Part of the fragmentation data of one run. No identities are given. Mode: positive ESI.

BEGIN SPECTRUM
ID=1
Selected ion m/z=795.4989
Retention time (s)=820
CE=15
362.3053   1000, 152.0553   481,
696.9980   414, 260.1428   315,
787.0139   304, 634.3965   293,
741.0781   265, 211.1236   260,
684.3028   254, 325.0596   249,
336.2463   243, 81.0347   232,
782.2708   215, 645.3317   182
END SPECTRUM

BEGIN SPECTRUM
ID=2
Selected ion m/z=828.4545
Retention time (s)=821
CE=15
823.7931   1000, 760.6461   365,
411.4937   324, 719.3095   281,
797.3492   271, 74.9664   261,
728.0281   257, 126.0762   242,
129.0701   233, 785.7649   216,
697.1472   213, 669.2115   209,
520.6964   189, 744.9614   189
END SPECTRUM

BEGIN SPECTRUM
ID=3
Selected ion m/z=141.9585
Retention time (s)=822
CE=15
104.0061   1000, 75.0416   732,
98.0961   555, 130.9403   439,
97.9692   366
END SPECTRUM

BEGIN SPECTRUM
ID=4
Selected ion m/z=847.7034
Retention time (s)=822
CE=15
704.1667   1000, 816.4052   885,
660.6597   752, 359.8385   682,
625.3351   646, 522.7198   593,
675.8311   558, 403.2599   496,
195.0340   487, 501.2034   478,
645.3041   478, 766.1069   425,
811.3644   416, 821.5717   398
END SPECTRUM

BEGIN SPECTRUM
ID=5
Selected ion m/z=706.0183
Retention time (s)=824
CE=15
668.1525   1000, 470.2051   514,
112.0213   500, 307.1684   459,
645.2983   446, 471.0627   432,
476.9927   432, 697.6718   432,
541.5931   406, 579.9099   378,
448.7147   365, 528.1226   365,
610.6119   338, 660.4034   324
END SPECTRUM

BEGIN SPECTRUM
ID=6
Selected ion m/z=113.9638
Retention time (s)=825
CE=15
59.0118   1000, 79.9564   346,
60.9372   345, 99.8867   200,
111.8733   177, 85.0939   161,
70.0165   152, 58.0798   137,
105.9743   123
END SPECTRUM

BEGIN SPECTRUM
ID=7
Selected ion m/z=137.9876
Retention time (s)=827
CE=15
96.9612   1000, 78.0324   490,
98.9640   340, 98.9596   280,
100.9556   160
END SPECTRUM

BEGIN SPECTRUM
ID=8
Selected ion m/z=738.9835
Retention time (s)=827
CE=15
398.2097   1000, 479.7593   731,
351.6549   642, 643.2959   597,
559.1158   537, 620.0397   507,
310.2189   433, 345.6970   433,
136.0601   418, 243.0254   418,
602.1161   418, 200.1449   403,
286.9428   358, 246.1184   343
END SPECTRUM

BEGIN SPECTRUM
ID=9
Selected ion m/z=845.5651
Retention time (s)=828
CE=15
84.0810   1000, 196.9558   893,
548.9289   804, 763.5652   589,
839.6333   589, 787.2060   571,
570.6737   554, 70.0650   500,
560.7438   464, 617.1479   464,
168.0660   447, 454.2089   447,
738.5336   411, 209.0917   393
END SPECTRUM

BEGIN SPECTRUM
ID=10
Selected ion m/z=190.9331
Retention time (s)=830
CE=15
89.8659   1000, 152.9060   453,
125.9116   442, 82.0697   421,
107.0481   421, 123.0756   379,
135.0442   379, 160.8737   358,
143.1035   346, 65.9505   337,
154.8303   326, 110.9607   305,
140.8992   305, 151.9581   305
END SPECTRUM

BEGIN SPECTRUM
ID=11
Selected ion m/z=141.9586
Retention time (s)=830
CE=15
100.9566   1000, 113.8458   582,
74.9522   349, 103.0167   349,
118.9659   349
END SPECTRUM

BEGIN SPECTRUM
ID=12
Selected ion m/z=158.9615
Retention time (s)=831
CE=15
55.9351   1000, 85.8735   913,
74.0975   826, 143.0722   609,
131.0717   555, 131.0777   500,
71.9296   413, 76.9337   326
END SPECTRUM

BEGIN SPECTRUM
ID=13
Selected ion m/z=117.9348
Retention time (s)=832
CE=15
51.6686   1000, 51.6446   82,
51.6980   31
END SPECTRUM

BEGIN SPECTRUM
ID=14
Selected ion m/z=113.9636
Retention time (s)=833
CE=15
88.0791   1000, 75.1090   870,
87.8663   826, 77.0348   823,
94.1313   783, 55.9598   739,
72.9495   739, 69.9059   696,
55.9117   679, 111.0424   609
END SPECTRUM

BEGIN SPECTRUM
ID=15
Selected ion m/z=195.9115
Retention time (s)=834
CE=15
113.9628   1000, 71.9284   898,
132.0142   895, 96.9581   755,
145.9776   735, 162.8786   735,
71.9397   571, 115.9678   428,
170.0975   428, 157.0283   388,
89.9377   347, 124.8963   347,
74.9356   326
END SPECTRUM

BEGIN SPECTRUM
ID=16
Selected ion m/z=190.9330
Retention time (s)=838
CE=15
150.9157   1000, 52.0101   806,
168.9250   642, 135.0406   582,
68.0597   567, 91.9253   552,
134.0737   522, 88.0630   505,
106.9841   448, 139.9109   445,
179.0719   418, 159.8534   388,
182.8482   388, 100.9343   358
END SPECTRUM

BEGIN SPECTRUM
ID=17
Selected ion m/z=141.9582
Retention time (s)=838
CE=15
96.9500   1000, 73.4870   409,
134.1822   307
END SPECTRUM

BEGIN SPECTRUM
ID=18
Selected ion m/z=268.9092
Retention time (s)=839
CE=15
132.9026   1000, 149.9083   549,
155.8584   487, 168.9250   417,
209.9881   334, 139.0031   292,
183.9941   285, 85.0261   278,
192.2211   236, 211.9265   209,
113.9669   202, 156.8903   202,
160.8874   202, 190.9312   202
END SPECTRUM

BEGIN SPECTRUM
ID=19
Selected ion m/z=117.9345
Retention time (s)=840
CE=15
75.3191   1000, 72.8387   850
END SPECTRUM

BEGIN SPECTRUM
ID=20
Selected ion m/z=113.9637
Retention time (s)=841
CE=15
89.8664   1000, 101.9441   778,
107.8736   578, 94.9151   511,
77.9280   444, 55.0182   400,
57.0067   355, 82.0562   311
END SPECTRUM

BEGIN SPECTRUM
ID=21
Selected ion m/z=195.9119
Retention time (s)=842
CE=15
137.1606   1000, 72.9377   680,
96.9613   452, 113.9642   292,
54.0161   237, 78.9925   190,
120.9417   156, 161.0968   156,
114.9331   143, 131.9163   136,
141.0351   135, 96.9649   126,
173.1092   122, 121.9615   109
END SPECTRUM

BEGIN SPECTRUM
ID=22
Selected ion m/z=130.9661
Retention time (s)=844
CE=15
108.2375   1000, 98.9617   663,
86.9835   519
END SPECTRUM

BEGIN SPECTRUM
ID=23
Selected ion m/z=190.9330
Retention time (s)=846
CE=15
146.9222   1000, 59.0816   410,
60.9765   359, 132.9707   342,
134.9229   316, 144.9620   291,
127.1437   256, 186.1627   256,
98.0118   231, 132.9071   228,
109.8704   214, 173.8692   197,
93.9157   188, 69.0284   171
END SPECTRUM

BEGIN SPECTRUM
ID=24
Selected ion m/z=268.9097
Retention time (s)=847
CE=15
121.0940   1000, 166.9292   993,
210.8788   993, 167.9148   577,
166.9336   432, 132.9081   431,
132.9015   414, 140.8726   342,
209.8731   333, 153.8635   324,
148.9217   279, 206.8226   279,
231.8655   279, 149.9632   261
END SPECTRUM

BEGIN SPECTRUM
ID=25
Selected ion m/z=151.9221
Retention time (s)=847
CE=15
113.9651   1000, 72.9380   826,
111.9699   548, 90.9465   130
END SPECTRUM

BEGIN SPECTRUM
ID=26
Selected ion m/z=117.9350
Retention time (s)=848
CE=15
102.0930   1000, 91.0527   591
END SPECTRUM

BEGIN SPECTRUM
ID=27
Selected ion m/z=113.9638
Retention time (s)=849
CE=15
80.6360   1000, 84.6020   962,
94.2533   773, 51.6057   642,
74.1935   547, 72.3558   396,
101.8176   377, 97.8265   321,
60.2925   299, 53.4592   283,
62.4019   283, 72.9395   283,
99.5024   283, 107.2704   264
END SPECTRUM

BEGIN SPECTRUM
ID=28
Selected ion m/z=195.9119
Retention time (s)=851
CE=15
138.9617   1000, 71.9280   750,
72.9357   725, 168.9307   500,
116.9774   446, 118.9271   375
END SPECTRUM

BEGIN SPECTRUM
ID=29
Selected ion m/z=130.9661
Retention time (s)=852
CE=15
56.9675   1000
END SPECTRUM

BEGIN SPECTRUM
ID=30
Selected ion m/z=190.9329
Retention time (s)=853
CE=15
94.1294   1000, 113.9665   948,
178.0336   862, 114.9581   724,
121.0761   707, 176.9086   604,
129.8834   500, 140.0530   466,
112.9556   414, 93.0789   396,
119.0903   396, 174.1848   396,
134.9229   392, 91.1183   391
END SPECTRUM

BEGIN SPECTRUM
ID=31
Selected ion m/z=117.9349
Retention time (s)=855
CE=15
118.0863   1000
END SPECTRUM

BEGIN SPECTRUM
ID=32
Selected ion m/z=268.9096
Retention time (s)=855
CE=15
210.8838   1000, 228.8904   750,
125.9772   492, 168.9207   427,
207.8586   419, 192.9129   411,
166.9335   387, 148.9229   385,
136.0653   339, 220.8839   331,
113.9646   290, 209.9364   276,
150.9143   274, 146.9157   258
END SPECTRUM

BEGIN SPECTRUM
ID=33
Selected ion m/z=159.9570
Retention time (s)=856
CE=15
84.9610   1000, 155.1526   327,
72.9376   307, 128.0158   287
END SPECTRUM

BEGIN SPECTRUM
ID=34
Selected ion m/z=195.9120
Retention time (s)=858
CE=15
67.9311   1000, 96.9587   841,
154.0418   814, 130.0849   714,
176.9122   657, 140.8350   628,
96.0590   543, 158.9595   543,
104.9412   529, 86.9386   528,
161.9734   500, 191.1794   500,
134.9863   457, 161.1815   457
END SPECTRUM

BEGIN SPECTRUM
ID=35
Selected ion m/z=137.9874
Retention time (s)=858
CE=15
96.9587   1000, 98.9617   839,
127.0251   774, 78.9318   729,
97.9598   673, 71.0421   645,
97.0504   484
END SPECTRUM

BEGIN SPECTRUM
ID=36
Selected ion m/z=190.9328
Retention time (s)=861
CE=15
56.9422   1000, 115.9679   1000,
132.9021   961, 146.0995   904,
150.9118   827, 111.9478   750,
107.0489   731, 106.8982   596,
82.9386   552, 73.9440   500,
90.0097   500, 133.9043   458,
112.9750   423, 135.8764   404
END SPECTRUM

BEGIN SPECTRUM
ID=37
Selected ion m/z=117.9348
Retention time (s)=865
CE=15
69.0451   1000
END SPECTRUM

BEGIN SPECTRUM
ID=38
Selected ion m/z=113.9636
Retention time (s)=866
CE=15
56.9296   1000, 103.9541   900,
105.0750   700, 108.9097   446
END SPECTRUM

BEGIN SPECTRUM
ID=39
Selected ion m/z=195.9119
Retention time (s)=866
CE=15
111.9828   1000, 152.9279   982,
121.0267   746, 154.1603   618,
138.9490   545, 169.9467   491,
138.9633   273
END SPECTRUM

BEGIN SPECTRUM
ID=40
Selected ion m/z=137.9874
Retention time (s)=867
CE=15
96.9607   1000, 97.9974   263,
98.9596   206, 98.9838   141
END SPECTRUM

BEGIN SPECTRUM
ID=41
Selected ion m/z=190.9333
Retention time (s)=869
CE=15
107.0488   1000, 180.1203   685,
113.9501   479, 132.9037   413,
170.9858   413, 158.0117   370,
187.8692   348, 87.9728   272,
154.9034   250, 184.1374   249,
153.1718   239, 127.8259   228,
174.8447   228, 60.0581   218
END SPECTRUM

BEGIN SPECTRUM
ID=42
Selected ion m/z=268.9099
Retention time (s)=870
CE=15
132.9027   1000, 238.2297   953,
166.9345   657, 222.2025   631,
149.9095   580, 156.8921   528,
173.9321   464, 212.8629   464,
194.8804   425, 150.9196   412,
210.8842   412, 152.0799   399,
231.8555   386, 212.0251   361
END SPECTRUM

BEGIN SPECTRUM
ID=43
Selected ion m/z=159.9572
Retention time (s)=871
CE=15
98.0615   1000, 103.0066   857,
122.9709   679, 137.4068   607,
56.6812   530
END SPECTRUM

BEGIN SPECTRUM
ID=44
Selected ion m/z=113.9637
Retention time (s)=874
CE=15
95.9161   1000, 85.8133   833,
71.5047   810, 99.3716   786,
53.5353   690, 93.5290   640,
97.4305   614, 74.6186   524,
98.4390   524, 92.7022   521,
93.2266   476, 97.2357   476,
83.4808   452, 88.0201   452
END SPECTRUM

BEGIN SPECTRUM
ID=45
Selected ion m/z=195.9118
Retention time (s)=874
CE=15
139.9507   1000, 117.9325   638,
125.0336   586, 138.9534   586,
134.1016   535, 140.9577   466,
115.9608   448, 147.9961   362,
72.9376   345, 171.2079   328
END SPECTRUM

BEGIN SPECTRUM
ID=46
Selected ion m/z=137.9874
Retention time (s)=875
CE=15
96.9617   1000, 100.9303   809,
98.9639   628, 98.9590   512
END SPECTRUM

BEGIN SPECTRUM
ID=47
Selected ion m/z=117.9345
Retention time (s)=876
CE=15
103.6067   1000
END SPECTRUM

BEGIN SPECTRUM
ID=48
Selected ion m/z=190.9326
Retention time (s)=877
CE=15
115.0965   1000, 168.1514   1000,
147.0152   983, 188.2137   672,
178.9896   586, 120.9295   565,
134.8948   448, 148.9904   443,
103.0864   414, 133.9113   414,
136.8538   414, 186.2161   414,
164.9350   396, 115.1292   393
END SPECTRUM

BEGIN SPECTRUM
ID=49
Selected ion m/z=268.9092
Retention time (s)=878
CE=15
132.9021   1000, 209.8858   836,
225.8258   757, 148.8615   730,
192.8644   704, 166.9318   558,
258.0113   478, 116.9746   451,
231.8679   412, 178.8553   385,
200.0428   358, 244.7352   345,
167.9209   345, 91.0556   332
END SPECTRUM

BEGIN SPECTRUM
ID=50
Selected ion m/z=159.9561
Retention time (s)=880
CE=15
134.0701   1000, 113.9635   795,
97.9316   451, 157.6550   430,
140.8093   359
END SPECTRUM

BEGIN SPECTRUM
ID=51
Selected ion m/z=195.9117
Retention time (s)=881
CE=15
179.1934   1000, 143.1859   744,
131.9112   686, 193.1326   488,
154.9822   453, 93.0182   451,
168.9243   407, 61.0255   395,
113.0920   395, 170.1439   384,
134.9889   314, 59.9441   302,
181.0630   302, 142.9676   291
END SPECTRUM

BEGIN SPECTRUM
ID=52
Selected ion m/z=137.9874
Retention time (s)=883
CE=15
96.9609   1000, 97.9641   463,
97.9557   444, 97.9685   309
END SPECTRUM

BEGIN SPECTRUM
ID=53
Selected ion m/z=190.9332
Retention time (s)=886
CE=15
132.9040   1000, 144.1213   891,
114.8737   794, 102.9798   603,
52.9889   507, 159.8824   493,
162.0297   466, 135.0472   356,
67.0208   343, 72.9376   343,
152.9027   315, 56.9263   312,
134.8923   301, 87.9728   268
END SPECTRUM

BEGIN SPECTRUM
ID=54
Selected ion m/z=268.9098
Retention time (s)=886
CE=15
181.1465   1000, 162.8648   893,
210.8797   768, 245.1857   679,
185.9424   643, 108.9646   625,
187.8753   625, 84.9604   571,
184.9421   571, 149.9072   536,
69.9488   500, 152.1924   482,
166.9350   464, 167.9350   464
END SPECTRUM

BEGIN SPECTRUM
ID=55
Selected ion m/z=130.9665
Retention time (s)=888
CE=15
77.0404   1000, 103.9360   833
END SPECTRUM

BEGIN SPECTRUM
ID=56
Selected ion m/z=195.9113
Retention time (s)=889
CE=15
184.1109   1000, 86.8653   790,
171.9997   684, 151.9259   579,
150.9093   544, 132.9021   470,
73.9584   456, 86.8779   438,
160.1101   438, 84.9949   421,
183.9870   386, 82.9664   368,
97.9317   364, 113.9633   316
END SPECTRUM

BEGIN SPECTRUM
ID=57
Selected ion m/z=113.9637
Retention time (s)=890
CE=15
112.8518   1000
END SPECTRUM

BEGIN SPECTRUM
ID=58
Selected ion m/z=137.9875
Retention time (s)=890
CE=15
109.0740   1000, 98.9625   627,
125.8507   627
END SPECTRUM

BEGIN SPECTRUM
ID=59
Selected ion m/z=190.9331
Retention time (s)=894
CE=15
65.9861   1000, 133.8798   818,
132.9043   773, 150.9148   697,
183.9575   561, 147.0793   470,
158.0174   453, 136.9231   394,
169.9720   394, 182.8822   348,
114.8480   347, 82.0315   315,
122.9723   288, 157.1838   288
END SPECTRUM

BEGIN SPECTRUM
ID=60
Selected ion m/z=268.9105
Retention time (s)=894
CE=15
211.0358   1000, 167.0874   897,
109.0646   705, 184.9448   654,
230.8826   539, 150.9156   526,
232.8717   526, 191.1697   513,
149.9052   474, 111.8949   436,
198.8941   423, 236.7576   423,
179.8620   397, 144.9097   385
END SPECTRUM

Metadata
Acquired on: Waters SYNAPT G2-S
